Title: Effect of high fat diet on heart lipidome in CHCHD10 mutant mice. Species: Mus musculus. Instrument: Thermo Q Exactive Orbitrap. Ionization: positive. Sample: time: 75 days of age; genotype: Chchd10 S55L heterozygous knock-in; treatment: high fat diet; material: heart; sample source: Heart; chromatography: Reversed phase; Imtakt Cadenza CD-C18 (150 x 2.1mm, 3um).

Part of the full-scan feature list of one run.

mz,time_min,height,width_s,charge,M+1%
697.575,21.28,3.7e5,8,-,-
858.635,21.28,3.4e5,12,-,-
752.504,21.28,2.8e5,8,-,-
1186.017,21.30,3.4e6,8,1,71
714.602,21.30,3.4e6,9,1,57
607.469,21.30,2.6e6,7,1,32
878.699,21.30,1.2e6,8,1,50
784.621,21.30,8.6e5,11,-,-
287.236,21.30,5.2e5,6,-,-
1167.780,21.30,4.8e5,7,1,56
704.617,21.30,4.4e5,12,1,67
679.481,21.30,3.8e5,10,-,-
656.617,21.30,3.8e5,8,-,-
625.516,21.30,2.7e5,5,-,-
651.531,21.32,1.6e6,12,1,54
361.273,21.32,1.3e6,9,1,29
830.603,21.32,9.7e5,14,1,72
569.514,21.32,9.3e5,7,1,44
654.602,21.32,8.9e5,13,1,36
678.567,21.32,7.6e5,6,1,36
670.535,21.32,7.4e5,7,-,-
917.662,21.32,6.5e5,12,1,42
388.292,21.32,3.1e5,5,-,-
629.550,21.34,6.2e6,17,1,47
808.620,21.34,5.7e6,10,1,52
794.568,21.34,5.3e6,5,1,52
838.630,21.34,4.3e6,5,-,-
836.615,21.34,4.2e6,5,1,53
776.558,21.34,3.3e6,7,-,-
646.576,21.34,3.1e6,10,1,50
912.706,21.34,3.1e6,10,1,67
752.559,21.34,2.1e6,5,1,40
792.553,21.34,2.0e6,5,1,47
834.599,21.34,1.5e6,5,1,59
655.565,21.34,1.3e6,10,1,59
671.560,21.34,1.2e6,8,1,66
832.619,21.34,8.6e5,18,1,49
895.678,21.34,8.4e5,10,1,73
806.568,21.34,6.9e5,17,-,-
790.535,21.34,5.7e5,11,-,-
785.588,21.34,5.5e5,11,-,-
809.585,21.34,5.4e5,6,-,-
796.620,21.34,5.4e5,8,-,-
783.572,21.34,5.1e5,13,-,-
705.496,21.34,4.0e5,13,-,-
1184.808,21.34,3.5e5,11,-,-
567.553,21.34,3.3e5,11,-,-
776.652,21.36,6.3e6,11,1,51
725.396,21.36,1.5e6,10,1,40
672.591,21.36,1.0e6,10,1,66
856.677,21.36,9.4e5,11,1,55
853.687,21.36,9.3e5,8,-,-
265.252,21.36,6.0e5,10,-,-
677.547,21.36,5.1e5,7,-,-
918.695,21.36,4.8e5,7,1,83
798.634,21.36,4.1e5,7,-,-
701.485,21.38,5.3e5,17,-,-
660.553,21.38,3.6e5,10,-,-
708.649,21.38,3.3e5,17,-,-
852.683,21.40,1.1e6,11,-,-
711.514,21.40,8.9e5,18,1,45
702.488,21.40,7.3e5,15,1,68
734.513,21.40,3.4e5,8,-,-
620.560,21.40,2.9e5,11,-,-
680.618,21.42,1.7e6,16,1,41
694.634,21.42,5.0e5,18,-,-
704.581,21.42,4.1e5,7,-,-
538.556,21.42,4.0e5,5,-,-
474.402,21.42,2.9e5,5,-,-
365.305,21.44,1.7e6,9,1,24
878.816,21.44,2.8e5,5,-,-
728.504,21.46,1.6e6,17,1,43
644.557,21.46,1.0e6,9,-,-
712.607,21.46,5.1e5,15,1,63
746.607,21.48,4.0e6,8,1,55
685.516,21.48,2.9e6,11,1,42
647.559,21.48,2.8e6,11,1,48
1193.796,21.48,6.3e5,13,1,81
637.623,21.48,4.5e5,9,-,-
706.633,21.48,3.7e5,11,-,-
1071.328,21.48,2.9e5,5,1,94
810.636,21.50,1.8e6,9,1,60
367.320,21.50,1.5e6,9,1,25
552.571,21.50,9.0e5,9,1,42
670.574,21.50,4.6e5,7,1,63
649.515,21.50,3.5e5,7,-,-
695.701,21.52,3.9e6,8,1,49
681.686,21.52,3.2e6,9,1,51
638.615,21.52,2.5e6,17,1,40
558.561,21.52,1.9e6,8,1,38
746.641,21.52,1.7e6,13,1,56
747.732,21.52,1.6e6,11,1,50
652.634,21.52,1.4e6,9,1,42
974.749,21.52,1.4e6,8,1,56
667.666,21.52,9.4e5,8,1,53
996.731,21.52,8.3e5,8,1,69
834.635,21.52,7.0e5,11,1,55
610.591,21.52,5.3e5,7,-,-
772.656,21.52,4.7e5,15,-,-
645.563,21.52,3.3e5,6,-,-
632.538,21.54,3.1e6,11,1,50
1188.156,21.54,1.9e6,7,1,92
578.659,21.54,1.5e6,9,1,44
733.717,21.54,1.4e6,11,1,48
690.648,21.54,8.4e5,14,1,58
622.576,21.54,8.0e5,9,1,43
264.268,21.54,5.5e5,9,-,-
704.665,21.54,5.4e5,13,1,55
263.237,21.54,5.2e5,8,-,-
719.702,21.54,4.8e5,9,1,58
701.541,21.54,4.0e5,9,-,-
754.520,21.54,3.2e5,12,-,-
722.665,21.54,2.9e5,15,-,-
684.570,21.56,1.6e6,12,1,60
579.535,21.56,1.3e6,8,1,49
561.524,21.56,9.1e5,9,1,50
602.522,21.56,4.6e5,14,-,-
588.543,21.56,4.5e5,7,-,-
676.587,21.56,4.1e5,8,-,-
742.618,21.56,3.5e5,21,-,-
626.607,21.56,3.3e5,14,-,-
596.561,21.56,3.0e5,15,1,55
758.604,21.58,4.8e6,9,1,43
1052.788,21.58,1.2e6,9,1,81
606.552,21.58,8.8e5,7,-,-
828.684,21.58,6.5e5,15,-,-
726.624,21.58,6.4e5,24,1,47
1057.743,21.58,6.0e5,7,1,91
830.603,21.58,5.2e5,8,1,43
863.696,21.58,3.7e5,12,1,49
844.678,21.60,5.1e6,13,1,53
818.662,21.60,4.3e6,11,1,52
732.589,21.60,3.5e6,8,1,51
841.715,21.60,2.7e6,11,1,57
894.693,21.60,2.4e6,9,1,64
721.717,21.60,2.0e6,9,1,50
707.702,21.60,1.8e6,8,1,43
714.603,21.60,1.5e6,9,1,59
809.619,21.60,7.5e5,8,-,-
754.571,21.60,6.9e5,11,1,50
678.650,21.60,6.9e5,12,1,47
693.686,21.60,5.9e5,9,1,49
584.576,21.60,5.7e5,8,1,58
719.558,21.60,5.5e5,8,1,40
730.617,21.60,3.1e5,6,-,-
1031.727,21.60,3.0e5,13,-,-
658.552,21.62,2.2e6,13,1,49
664.632,21.62,1.3e6,9,1,46
866.660,21.62,4.3e5,13,1,53
780.626,21.62,3.2e5,11,1,54
825.679,21.62,3.1e5,11,1,82
847.723,21.62,2.8e5,8,-,-
693.542,21.64,3.6e6,9,1,46
830.707,21.64,1.2e6,8,1,59
655.566,21.64,8.6e5,12,-,-
874.653,21.64,6.3e5,14,1,49
774.636,21.64,4.4e5,9,1,51
798.681,21.66,3.6e6,8,1,52
804.703,21.66,1.5e6,9,1,25
709.516,21.66,1.2e6,9,1,48
780.669,21.66,1.0e6,9,1,56
1026.772,21.66,7.8e5,14,1,49
896.640,21.66,3.7e5,13,-,-
853.654,21.68,3.6e6,8,1,51
838.183,21.68,1.0e6,8,-,-
768.627,21.68,6.5e5,9,1,68
778.655,21.68,5.5e5,14,1,58
1024.764,21.68,4.2e5,8,1,55
652.537,21.70,5.2e5,14,-,-
752.639,21.70,4.8e5,18,1,48
914.615,21.70,3.4e5,8,-,-
922.659,21.72,1.9e6,12,1,62
760.620,21.72,1.8e6,9,1,51
905.669,21.72,7.9e5,9,1,48
895.639,21.72,4.2e5,12,-,-
760.657,21.72,3.8e5,13,1,49
687.521,21.72,2.9e5,11,-,-
647.559,21.73,1.4e6,10,1,47
783.608,21.73,4.8e5,11,-,-
363.289,21.73,4.0e5,8,-,-
870.694,21.75,4.2e6,10,1,59
670.576,21.75,3.2e6,8,1,48
385.273,21.75,1.4e6,8,1,32
784.620,21.75,9.2e5,17,1,48
671.550,21.75,6.0e5,8,-,-
676.586,21.75,3.9e5,8,1,45
892.675,21.75,3.8e5,10,1,64
626.572,21.77,4.3e6,8,1,42
652.587,21.77,3.7e6,14,1,46
631.527,21.77,2.7e6,8,-,-
646.577,21.77,1.7e6,13,1,39
675.532,21.77,1.3e6,10,1,53
651.532,21.77,1.1e6,14,-,-
591.534,21.77,9.8e5,8,1,40
740.641,21.77,7.1e5,12,1,57
647.501,21.77,6.3e5,8,1,40
691.505,21.77,4.9e5,7,1,45
673.517,21.77,4.8e5,10,1,48
327.289,21.77,4.5e5,8,-,-
353.305,21.77,4.4e5,8,-,-
600.556,21.77,4.4e5,10,1,50
850.673,21.77,3.4e5,8,-,-
565.519,21.77,2.9e5,10,-,-
666.639,21.79,4.6e6,10,1,43
657.542,21.79,1.8e6,14,-,-
688.621,21.79,1.6e6,10,1,57
389.305,21.79,1.2e6,14,1,34
766.655,21.79,1.0e6,11,1,50
605.513,21.79,6.4e5,8,1,40
617.550,21.79,4.3e5,6,1,54
786.635,21.79,3.5e5,12,-,-
580.639,21.81,2.9e6,11,1,40
792.671,21.81,7.9e5,12,1,66
618.579,21.84,6.7e5,8,1,42
596.598,21.86,2.7e6,10,1,46
784.665,21.86,4.8e5,18,1,47
683.558,21.86,3.0e5,8,-,-
640.623,21.88,3.0e6,10,1,44
716.618,21.88,1.9e6,11,1,50
721.574,21.88,8.8e5,12,1,45
852.647,21.88,8.1e5,8,-,-
802.632,21.88,7.4e5,10,1,61
725.605,21.88,2.8e5,7,-,-
695.558,21.90,5.3e6,8,1,43
677.548,21.90,2.2e6,10,1,49
711.532,21.90,1.1e6,8,1,47
662.605,21.90,9.0e5,11,1,42
714.604,21.90,5.9e5,8,-,-
678.603,21.90,5.8e5,10,1,42
674.578,21.90,4.7e5,11,-,-
682.610,21.90,4.1e5,6,1,51
655.566,21.92,3.0e6,10,1,50
672.592,21.92,2.7e6,12,1,43
709.717,21.92,8.6e5,8,1,49
660.629,21.92,7.4e5,10,1,44
652.632,21.92,4.9e5,7,1,39
693.518,21.92,4.4e5,11,1,46
832.676,21.92,4.4e5,11,1,54
628.552,21.92,3.7e5,12,-,-
572.576,21.92,2.8e5,10,-,-
653.548,21.94,2.1e6,10,1,39
797.454,21.94,3.0e5,8,-,-
648.592,21.96,2.0e6,10,1,42
858.693,21.96,4.2e5,11,1,51
818.718,21.97,2.0e6,10,1,25
721.717,21.97,8.2e5,8,-,-
598.591,21.97,3.6e5,6,-,-
654.567,21.97,3.6e5,8,-,-
812.696,21.99,5.7e6,8,1,48
829.715,21.99,5.2e6,11,1,46
794.686,21.99,1.6e6,8,1,52
851.697,21.99,8.0e5,10,-,-
678.650,21.99,5.7e5,8,1,59
850.654,21.99,5.1e5,8,1,65
680.702,22.01,6.0e6,8,1,45
666.685,22.01,1.4e6,10,1,50
652.673,22.01,8.9e5,8,1,41
361.273,22.01,6.3e5,10,1,26
651.650,22.01,5.6e5,8,-,-
387.289,22.01,4.6e5,21,1,37
906.847,22.01,4.5e5,11,1,55
1185.265,22.01,3.0e5,5,-,-
680.583,22.05,1.4e6,10,1,48
601.518,22.05,6.1e5,13,-,-
706.597,22.07,1.5e6,8,1,47
550.556,22.07,1.0e6,8,1,31
575.503,22.07,4.6e5,12,1,45
570.441,22.07,3.2e5,8,-,-
831.702,22.07,3.2e5,8,-,-
933.268,22.07,3.0e5,6,1,91
687.532,22.09,2.3e6,8,1,45
1028.788,22.09,1.9e6,11,1,65
649.575,22.09,1.8e6,11,1,45
804.683,22.09,1.3e6,11,1,49
1033.743,22.09,9.4e5,11,1,71
756.536,22.09,4.8e5,7,1,58
708.649,22.09,3.2e5,11,1,39
367.320,22.11,4.3e6,7,1,24
635.500,22.11,1.6e6,7,1,41
730.519,22.11,1.2e6,9,1,41
774.355,22.11,9.4e5,7,1,29
597.545,22.11,7.5e5,8,1,33
758.382,22.11,4.1e5,6,-,-
704.505,22.11,4.0e5,9,1,47
703.500,22.11,3.8e5,8,-,-
713.528,22.11,3.6e5,8,-,-
1168.836,22.11,2.7e5,13,1,61
313.273,22.13,5.2e6,9,1,22
623.561,22.13,4.7e6,8,1,45
1054.804,22.13,1.7e6,14,1,67
753.428,22.13,1.7e6,8,1,37
679.563,22.13,7.7e5,8,-,-
682.634,22.13,7.1e5,9,1,49
814.685,22.13,3.4e5,5,-,-
563.539,22.15,6.0e6,8,1,37
603.533,22.15,3.3e6,11,1,41
657.580,22.15,2.8e6,8,1,49
674.606,22.15,1.7e6,8,1,41
1059.759,22.15,7.0e5,14,1,65
894.694,22.15,3.5e5,14,1,53
774.672,22.15,3.2e5,9,-,-
599.580,22.15,3.0e5,16,-,-
749.748,22.17,4.2e6,11,1,48
686.584,22.17,2.9e6,11,1,47
735.732,22.17,2.6e6,11,1,49
692.664,22.17,1.8e6,12,1,46
589.555,22.17,1.5e6,13,1,51
706.680,22.17,1.4e6,9,1,44
697.573,22.17,1.3e6,11,1,64
537.522,22.17,1.0e6,8,1,47
721.717,22.17,8.8e5,13,1,48
612.607,22.17,8.8e5,8,1,51
555.534,22.17,6.5e5,8,1,52
610.612,22.17,5.6e5,7,1,43
755.589,22.17,5.2e5,13,1,50
856.714,22.17,2.9e5,15,-,-
654.638,22.19,1.5e6,8,1,51
365.305,22.19,4.2e5,8,-,-
684.650,22.19,3.7e5,15,-,-
846.693,22.21,2.4e6,9,1,48
872.709,22.21,2.0e6,11,1,52
780.669,22.21,1.2e6,11,1,58
806.685,22.21,8.5e5,9,1,45
264.268,22.21,6.1e5,8,-,-
482.405,22.21,3.4e5,54,-,-
723.732,22.23,4.8e6,8,1,55
709.717,22.23,3.4e6,9,1,48
660.568,22.23,2.9e6,9,1,53
586.592,22.23,1.5e6,8,1,45
680.665,22.23,1.3e6,8,1,39
598.576,22.23,6.7e5,14,-,-
760.620,22.23,4.6e5,8,-,-
282.279,22.23,3.0e5,24,-,-
666.648,22.25,2.1e6,8,1,42
580.602,22.25,1.1e6,8,1,40
695.699,22.25,9.7e5,8,1,56
754.654,22.25,7.8e5,9,-,-
624.592,22.25,5.4e5,20,1,50
369.336,22.25,3.8e5,8,-,-
1006.781,22.27,3.9e5,9,1,54
606.690,22.27,3.5e5,12,1,44
824.654,22.29,3.4e6,9,1,62
843.730,22.29,1.9e6,13,1,61
898.723,22.29,3.1e5,22,-,-
788.650,22.29,3.0e5,6,-,-
846.635,22.31,4.2e5,8,1,56
716.618,22.31,3.3e5,9,1,43
694.597,22.33,4.5e5,11,1,45
749.547,22.35,3.1e6,7,1,64
786.637,22.35,9.4e5,15,1,26
771.603,22.35,8.5e5,7,1,36
765.521,22.35,7.2e5,7,1,60
720.613,22.35,3.4e5,10,-,-
980.277,22.37,3.0e6,7,1,96
768.670,22.37,6.5e5,11,1,58
794.687,22.37,5.6e5,12,1,63
645.488,22.37,3.6e5,11,1,48
577.425,22.37,3.5e5,11,-,-
535.378,22.37,2.8e5,11,-,-
680.618,22.39,1.2e6,14,1,59
961.701,22.39,8.6e5,10,1,59
718.634,22.39,6.2e5,21,1,45
627.570,22.39,5.3e5,8,-,-
1036.764,22.39,4.6e5,11,-,-
1035.760,22.39,4.4e5,8,-,-
659.558,22.39,3.8e5,7,-,-
758.628,22.39,3.4e5,8,-,-
982.783,22.39,3.0e5,6,1,65
467.315,22.39,2.7e5,7,-,-
654.602,22.41,2.2e6,8,1,45
830.662,22.41,8.0e5,7,1,71
676.658,22.41,7.1e5,8,1,55
904.758,22.41,6.8e5,11,-,-
930.774,22.41,5.7e5,14,1,71
1014.787,22.41,3.5e5,7,-,-
385.273,22.41,3.0e5,11,-,-
684.625,22.41,2.9e5,5,-,-
1080.818,22.41,2.8e5,13,1,70
597.487,22.43,4.0e6,9,1,44
651.647,22.43,2.6e6,8,1,27
644.634,22.43,2.1e6,12,1,60
674.607,22.43,1.2e6,11,1,54
619.566,22.43,6.4e5,9,1,49
1032.803,22.43,5.2e5,18,-,-
1004.788,22.43,4.9e5,9,1,79
793.556,22.43,4.0e5,17,-,-
537.536,22.43,3.9e5,44,-,-
661.951,22.43,3.6e5,64,-,-
1039.792,22.43,3.5e5,9,1,76
838.669,22.43,3.4e5,9,1,58
1008.797,22.43,3.3e5,6,1,85
529.440,22.43,2.9e5,14,-,-
1009.744,22.43,2.8e5,5,-,-
738.058,22.43,2.7e5,34,-,-
835.598,22.45,4.6e6,9,1,54
662.643,22.45,3.6e6,11,1,41
856.718,22.45,8.0e5,9,1,71
812.696,22.45,8.0e5,8,-,-
1061.774,22.45,7.3e5,8,1,90
782.570,22.45,6.2e5,18,-,-
